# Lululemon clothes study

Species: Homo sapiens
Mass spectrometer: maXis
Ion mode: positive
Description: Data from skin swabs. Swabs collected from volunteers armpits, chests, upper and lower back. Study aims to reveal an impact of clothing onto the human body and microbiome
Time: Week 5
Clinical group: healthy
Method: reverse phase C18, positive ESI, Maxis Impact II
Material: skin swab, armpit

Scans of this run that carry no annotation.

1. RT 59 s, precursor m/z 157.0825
[106.9633,30]; [116.9724,21]; [121.1005,26]; [146.0361,31]; [147.0486,36]; [157.0797,100]

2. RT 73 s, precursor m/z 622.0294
[243.9405,17]; [245.9414,12]; [248.9833,15]; [289.9410,20]; [327.9654,13]; [331.9482,26]; [337.1058,13]; [355.3541,18]
[413.9811,17]; [417.2656,19]; [429.9922,15]; [436.9579,13]; [470.8866,18]; [540.0144,14]; [558.0496,17]; [566.9290,13]
[592.7749,13]; [622.0322,100]

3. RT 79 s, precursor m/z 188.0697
[111.0781,16]; [111.1159,20]; [115.0526,26]; [115.1103,26]; [118.0619,25]; [138.9900,16]; [144.0753,13]; [145.0702,26]
[146.0614,20]; [147.0679,26]; [149.9534,28]; [169.0004,20]; [170.9711,16]; [179.0613,14]; [188.0733,100]

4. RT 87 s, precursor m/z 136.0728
[120.0421,17]; [136.0732,100]

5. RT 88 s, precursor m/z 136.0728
[91.0675,21]; [136.0733,100]

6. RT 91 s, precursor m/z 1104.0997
[181.0773,15]; [182.1469,7]; [183.0673,11]; [183.0983,100]; [184.1044,37]; [363.1709,9]; [432.8789,12]; [616.8444,16]
[922.0045,7]; [943.9971,7]; [944.1039,13]; [952.4686,9]; [976.6387,9]; [983.0470,14]; [989.6516,11]

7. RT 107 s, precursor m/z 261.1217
[109.1056,76]; [151.0823,65]; [182.0182,84]; [183.0217,62]; [199.1022,100]; [201.0995,84]; [210.0476,62]; [219.2406,57]
[224.0793,16]; [233.0722,65]; [242.1708,76]

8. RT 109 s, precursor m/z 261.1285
[101.0616,21]; [135.0065,13]; [169.0857,13]; [179.0719,15]; [215.0586,8]; [219.0988,13]; [233.0842,11]; [237.1301,17]
[242.9211,12]; [245.9818,22]; [261.1315,100]

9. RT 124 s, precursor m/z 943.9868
[249.1153,13]; [281.8697,14]; [304.0280,23]; [340.9007,13]; [347.0429,13]; [360.8561,15]; [370.0116,15]; [404.0332,18]
[411.9252,15]; [507.0204,12]; [516.1371,14]; [654.7479,14]; [665.5235,20]; [674.0273,13]; [769.0385,23]; [850.8291,14]
[902.0449,21]; [943.9970,100]

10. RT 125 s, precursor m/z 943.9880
[214.9594,14]; [227.1122,15]; [265.9846,15]; [333.1429,17]; [371.1042,12]; [389.9753,16]; [430.9673,22]; [441.1891,11]
[442.8807,16]; [507.0743,20]; [523.5837,17]; [554.7894,11]; [615.0066,13]; [621.8557,18]; [658.0184,14]; [750.1527,12]
[940.9808,15]; [943.9937,100]

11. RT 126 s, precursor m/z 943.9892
[295.0637,13]; [353.0681,7]; [386.0802,12]; [451.9926,9]; [461.5090,3]; [574.7803,10]; [578.7595,18]; [685.9512,9]
[691.0198,14]; [742.6832,7]; [775.9913,10]; [820.4926,9]; [870.8710,7]; [934.3469,13]; [943.9924,100]

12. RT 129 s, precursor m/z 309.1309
[107.0849,20]; [169.0523,7]; [169.1222,19]; [206.1607,17]; [207.0997,16]; [245.0678,14]; [266.9665,13]; [278.9486,22]
[282.1441,22]; [283.0279,13]; [289.1168,20]; [294.2944,29]; [301.0908,12]; [307.1229,17]; [309.1298,100]
